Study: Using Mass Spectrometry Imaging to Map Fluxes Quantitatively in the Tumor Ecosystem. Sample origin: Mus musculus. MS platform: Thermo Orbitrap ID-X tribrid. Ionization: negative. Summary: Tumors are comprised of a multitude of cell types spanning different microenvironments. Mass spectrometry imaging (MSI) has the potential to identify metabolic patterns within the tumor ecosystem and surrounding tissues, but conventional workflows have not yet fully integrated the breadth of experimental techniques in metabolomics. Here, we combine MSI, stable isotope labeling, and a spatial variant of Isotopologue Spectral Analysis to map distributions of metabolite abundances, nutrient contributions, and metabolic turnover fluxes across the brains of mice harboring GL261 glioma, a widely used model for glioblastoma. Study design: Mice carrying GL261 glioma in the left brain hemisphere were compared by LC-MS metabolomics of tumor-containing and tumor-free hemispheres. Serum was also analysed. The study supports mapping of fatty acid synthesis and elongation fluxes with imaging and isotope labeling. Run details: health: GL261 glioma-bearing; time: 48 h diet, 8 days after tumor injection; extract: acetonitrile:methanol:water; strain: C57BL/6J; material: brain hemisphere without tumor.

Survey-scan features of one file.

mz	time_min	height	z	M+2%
154.960	15.48	3.0e3	-	-
166.957	15.48	2.7e3	-	-
94.001	15.48	2.0e3	-	-
548.867	15.52	1.4e4	-	-
133.014	15.52	7.0e3	-	-
75.962	15.52	4.2e3	-	-
351.924	15.52	2.0e3	-	-
374.866	15.52	1.9e3	-	-
117.019	15.52	1.8e3	-	-
166.054	15.55	8.2e3	-	-
178.051	15.55	4.5e3	-	-
116.035	15.55	2.7e3	-	-
94.030	15.55	1.9e3	-	-
272.924	15.55	1.9e3	-	-
77.970	15.55	1.7e3	-	-
88.040	15.58	7.2e3	-	-
173.495	15.58	5.4e3	-	-
91.040	15.58	5.1e3	-	-
99.926	15.58	3.8e3	-	-
195.906	15.58	3.0e3	-	-
74.025	15.58	2.5e3	-	-
550.830	15.58	2.4e3	-	-
129.056	15.58	2.2e3	-	-
100.040	15.58	2.0e3	-	-
94.998	15.58	1.3e3	-	-
274.882	15.62	1.2e4	-	-
116.927	15.62	5.0e3	-	-
272.883	15.62	3.3e3	-	-
117.929	15.62	3.2e3	-	-
194.903	15.62	3.1e3	-	-
117.019	15.62	1.7e3	-	-
648.822	15.62	1.6e3	-	-
245.879	15.62	1.6e3	-	-
131.035	15.62	1.5e3	-	-
632.778	15.62	1.4e3	-	-
526.885	15.65	1.3e4	-	-
312.901	15.65	9.7e3	-	-
350.914	15.65	5.8e3	-	-
216.922	15.65	2.8e3	-	-
130.087	15.65	2.6e3	-	-
350.911	15.65	2.5e3	-	-
746.811	15.65	2.3e3	-	-
294.890	15.68	5.7e3	-	-
235.923	15.71	3.5e3	-	-
87.003	15.71	2.9e3	-	-
560.840	15.71	2.1e3	-	-
127.897	15.71	1.9e3	-	-
88.988	15.75	3.0e3	-	-
390.878	15.75	2.4e3	-	-
158.950	15.78	4.1e3	-	-
85.029	15.78	3.8e3	-	-
93.009	15.78	2.8e3	-	-
116.072	15.78	1.8e3	-	-
192.023	15.81	1.5e3	-	-
461.866	15.81	1.4e3	-	-
107.934	15.85	6.0e3	-	-
330.911	15.88	1.2e4	-	-
172.958	15.91	6.4e3	-	-
154.947	15.91	4.9e3	-	-
125.899	15.91	4.4e3	-	-
83.025	15.95	6.4e3	-	-
